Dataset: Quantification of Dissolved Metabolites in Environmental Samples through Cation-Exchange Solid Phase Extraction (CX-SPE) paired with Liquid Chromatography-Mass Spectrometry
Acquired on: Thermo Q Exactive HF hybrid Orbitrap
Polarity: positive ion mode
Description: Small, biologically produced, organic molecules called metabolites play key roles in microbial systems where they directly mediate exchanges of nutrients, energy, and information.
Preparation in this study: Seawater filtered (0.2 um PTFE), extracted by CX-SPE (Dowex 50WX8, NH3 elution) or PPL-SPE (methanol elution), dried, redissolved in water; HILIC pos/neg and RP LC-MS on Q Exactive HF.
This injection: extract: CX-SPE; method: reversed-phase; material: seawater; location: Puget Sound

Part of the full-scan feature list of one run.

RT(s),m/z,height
37,102.034,1.1e7
37,111.021,1.3e6
37,223.988,6.6e5
37,112.018,4.9e5
38,214.090,1.2e8
38,118.065,2.2e7
38,158.027,7.1e6
38,154.990,4.6e6
38,141.000,4.1e6
38,142.939,3.3e6
38,173.030,2.8e6
38,262.888,1.3e6
38,215.090,7.6e5
38,212.074,7.0e5
38,116.071,4.8e5
38,164.921,5.0e6
38,123.041,3.2e6
38,113.964,2.1e6
38,94.046,9.2e5
38,98.513,5.2e5
38,185.115,5.0e5
38,151.035,3.2e6
38,139.988,1.2e6
38,303.884,6.7e5
38,222.879,6.6e5
38,128.951,6.5e5
38,195.088,6.0e5
38,137.988,5.9e5
38,172.956,5.2e5
38,169.977,5.0e5
39,167.013,5.4e6
39,125.986,3.7e6
39,143.997,1.0e6
39,134.045,5.4e5
39,359.838,4.9e5
39,325.896,4.6e5
39,241.924,2.0e6
39,344.941,1.6e6
39,299.882,1.3e6
39,161.983,1.0e6
39,301.879,8.7e5
39,224.992,8.4e5
39,402.900,7.3e5
39,278.893,6.0e5
39,243.921,5.7e5
39,178.009,5.5e5
39,357.841,5.2e5
40,183.965,2.4e7
40,184.949,1.5e6
40,309.911,1.4e6
40,206.931,9.9e5
40,220.935,9.8e5
40,199.939,9.1e5
40,206.894,8.4e5
40,129.052,8.0e5
40,157.047,6.4e5
40,208.891,5.2e5
40,311.908,4.8e5
40,199.991,4.6e5
40,216.923,5.2e6
40,236.072,3.4e6
40,319.940,3.0e6
40,251.953,1.9e6
40,218.920,1.6e6
40,144.063,9.2e5
40,288.922,9.2e5
40,377.899,8.0e5
40,284.910,6.0e5
40,445.886,5.6e5
40,488.873,5.1e5
40,410.856,4.9e5
40,342.869,4.8e5
40,226.951,1.3e7
40,158.964,3.6e6
40,90.977,2.9e6
40,362.926,2.1e6
40,352.898,1.5e6
40,294.939,1.5e6
40,430.914,1.5e6
40,387.928,1.1e6
40,137.038,1.1e6
40,420.885,1.1e6
40,242.926,9.0e5
40,455.915,6.6e5
40,120.003,6.3e5
40,498.901,5.8e5
41,445.133,1.1e6
41,269.957,1.1e6
41,185.042,1.0e6
41,367.992,7.4e5
41,172.094,7.1e5
41,179.056,7.0e5
41,201.038,6.6e5
41,152.029,4.7e5
41,243.942,6.5e6
41,133.983,3.8e6
41,260.932,2.4e6
41,175.954,1.9e6
41,345.909,1.5e6
41,311.929,1.5e6
41,231.116,1.4e6
41,250.903,9.1e5
41,174.011,9.0e5
41,336.930,8.2e5
41,464.894,6.9e5
41,389.973,6.7e5
41,259.916,5.3e5
41,107.967,1.4e7
41,362.900,7.7e6
41,157.074,6.0e6
41,268.943,2.5e6
41,353.920,2.3e6
41,532.855,2.2e6
41,438.898,1.5e6
41,617.833,1.2e6
41,378.874,1.2e6
41,335.881,1.2e6
41,420.858,1.1e6
41,156.077,1.1e6
41,123.941,9.7e5
41,523.876,8.9e5
41,505.837,7.6e5
41,249.898,6.4e5
41,303.938,6.4e5
41,334.876,6.3e5
42,277.922,9.1e6
42,122.081,6.2e6
42,192.944,5.9e6
42,447.877,3.6e6
42,111.069,1.7e6
42,547.101,1.5e6
42,293.896,1.2e6
42,632.079,7.6e5
42,261.046,7.5e5
42,463.851,6.7e5
42,548.829,5.5e5
42,208.918,5.5e5
42,103.051,5.3e5
42,346.023,5.2e5
42,182.970,4.6e5
42,106.087,1.1e7
42,377.146,1.1e7
42,129.066,6.4e6
42,159.076,4.1e6
42,462.123,3.3e6
42,239.064,2.0e6
42,104.071,2.0e6
42,93.074,1.9e6
42,91.051,1.8e6
42,147.076,1.6e6
42,376.142,1.4e6
42,130.050,1.2e6
42,196.108,9.2e5
42,144.982,8.7e5
42,134.081,8.2e5
42,191.054,8.1e5
42,164.092,6.4e5
42,202.107,5.6e5
42,145.097,5.3e5
42,461.120,4.9e5
42,187.071,4.6e5
42,123.115,1.1e7
42,372.190,8.7e6
42,217.082,5.1e6
42,169.072,3.9e6
42,121.032,3.3e6
42,122.109,2.8e6
42,161.092,1.5e6
42,252.144,1.4e6
42,148.097,1.3e6
42,130.047,1.1e6
42,371.187,1.1e6
42,117.066,1.1e6
42,189.087,9.9e5
42,178.107,9.8e5
42,275.991,8.4e5
42,176.092,8.3e5
42,177.087,7.5e5
42,133.061,6.4e5
42,121.102,5.6e5
42,99.056,5.5e5
42,160.097,5.4e5
42,208.118,5.4e5
42,175.071,5.2e5
42,203.103,5.2e5
42,132.102,2.4e7
42,135.048,1.5e7
42,150.113,9.1e6
42,184.003,2.0e6
42,116.071,1.9e6
42,236.149,1.7e6
42,162.076,1.1e6
42,148.060,1.0e6
42,346.009,9.7e5
42,173.092,8.5e5
42,93.022,8.3e5
42,160.987,7.2e5
42,142.976,6.9e5
42,130.086,5.8e5
42,225.030,5.6e5
42,218.114,5.0e5
43,124.100,1.0e8
43,118.087,5.4e7
43,185.944,3.1e6
43,162.113,2.9e6
43,123.097,2.7e6
43,205.082,6.4e5
43,270.922,5.1e5
43,353.056,2.1e6
43,235.093,6.5e5
43,293.098,5.9e5
43,535.146,5.1e5
43,100.076,2.0e6
43,180.989,1.6e6
43,338.989,8.5e5
43,530.190,6.7e5
43,119.045,6.4e5
43,136.022,5.6e5
43,343.944,4.8e5
43,501.944,4.8e5
43,246.007,4.8e5
44,102.092,2.6e6
44,176.034,1.4e6
44,334.033,1.3e6
44,492.033,1.2e6
44,496.989,1.1e6
44,166.107,8.2e5
44,654.988,5.1e5
44,495.927,4.9e5
44,117.049,6.7e6
44,128.057,1.0e6
44,277.953,6.6e5
44,143.082,6.4e5
44,179.074,6.3e5
44,176.128,5.1e5
44,112.051,5.0e5
44,98.985,4.9e5
45,126.137,9.9e6
45,103.062,6.4e6
45,125.130,7.3e5
45,274.122,5.9e5
45,146.081,5.2e5
45,216.142,5.0e5
45,188.092,1.4e6
45,173.056,7.2e5
46,261.981,2.7e6
46,238.965,1.2e6
46,139.143,1.2e6
46,231.084,5.5e5
46,181.011,2.4e8
46,182.015,7.8e6
46,180.008,4.2e6
46,143.083,2.2e6
46,138.974,2.1e6
46,131.082,1.5e6
46,127.050,1.0e6
46,220.954,6.9e5
46,113.071,8.1e5
46,146.118,7.1e5
47,102.034,3.1e6
47,134.056,1.5e6
47,120.024,1.1e6
47,143.040,9.9e5
47,139.018,9.6e5
47,243.128,9.1e5
47,158.003,7.8e5
47,145.035,6.1e5
47,218.975,5.0e5
47,361.016,4.7e5
47,130.008,4.7e5
47,154.990,2.0e6
47,110.020,1.8e6
47,321.078,1.5e6
47,202.993,6.3e5
47,127.073,3.6e6
47,136.994,3.0e6
47,118.123,1.8e6
47,267.139,1.0e6
47,188.062,8.1e5
47,146.081,6.7e5
47,193.989,4.9e5
48,113.964,3.1e6
48,97.992,2.8e6
48,143.083,2.1e6
48,112.062,1.6e6
48,201.033,6.5e5
48,123.041,4.6e5
48,237.032,1.8e6
48,352.059,1.3e6
48,375.038,7.7e5
48,97.040,7.0e5
48,129.041,5.8e5
48,111.040,4.9e5
49,225.523,1.0e6
49,216.518,1.0e6
49,90.526,7.9e5
49,104.046,5.6e5
49,353.056,4.5e7
49,141.047,1.6e6
49,175.108,7.5e5
50,155.082,1.2e6
50,124.040,6.2e5
50,147.040,5.1e5
50,146.067,6.0e5
51,167.013,2.9e6
51,98.513,1.1e6
51,158.961,1.0e6
52,125.986,3.4e6
52,143.997,1.9e6
52,182.985,1.2e6
52,164.062,5.5e5
53,141.074,1.8e8
53,142.080,5.6e7
53,281.140,6.4e6
53,138.055,5.2e6
53,282.147,3.9e6
53,97.084,3.1e6
53,163.056,1.8e6
53,98.091,1.2e6
53,140.068,7.0e5
53,217.089,4.7e5
53,99.056,2.1e6
53,176.554,7.5e5
53,315.160,5.9e5
53,102.971,5.7e5
53,159.969,7.6e5
53,295.006,7.3e5
53,189.123,4.8e5
54,95.050,5.8e6
54,146.092,2.0e6
54,134.118,6.6e5
54,153.074,2.2e7
54,171.084,2.1e7
54,230.048,5.4e6
54,133.099,4.8e6
54,160.133,3.0e6
54,154.077,1.9e6
54,172.088,1.7e6
54,195.027,1.2e6
54,127.087,6.1e5
54,157.097,4.7e5
54,116.071,3.9e7
54,166.086,5.1e6
54,216.033,1.8e6
54,215.090,9.6e5
54,317.012,7.2e5
54,94.066,5.6e5
54,245.023,5.0e5
54,273.054,4.8e5
54,225.123,4.8e5
54,274.038,4.7e5
54,104.046,4.7e5
54,124.040,5.3e6
54,340.028,9.7e5
54,129.066,8.6e5
54,130.050,7.1e5
54,172.097,7.0e5
54,196.097,6.0e5
55,202.017,1.2e8
55,117.103,7.9e6
55,96.045,4.5e6
55,139.050,3.5e6
55,403.027,3.5e6
55,98.061,2.7e6
55,482.000,2.5e6
55,243.044,2.3e6
55,184.990,1.4e6
55,224.128,1.4e6
55,219.044,1.4e6
55,420.053,1.3e6
55,158.154,1.1e6
55,160.097,1.1e6
55,458.984,9.6e5
55,641.984,9.4e5
55,640.037,8.0e5
55,203.017,7.9e5
55,105.049,7.0e5
55,497.973,6.3e5
55,430.514,5.1e5
55,425.009,5.0e5
55,122.060,4.8e5
55,112.076,4.7e5
55,117.041,3.0e7
55,116.035,1.7e7
55,110.060,1.2e6
55,104.043,1.0e6
55,563.026,1.0e6
55,187.071,9.4e5
55,98.024,6.3e5
55,322.017,3.2e6
55,174.113,1.7e6
55,403.042,1.6e6
55,136.062,1.4e6
55,363.044,1.3e6
55,337.989,1.1e6
55,140.034,7.7e5
55,233.150,7.1e5
55,132.066,7.1e5
55,484.068,4.7e5
56,155.054,1.3e7
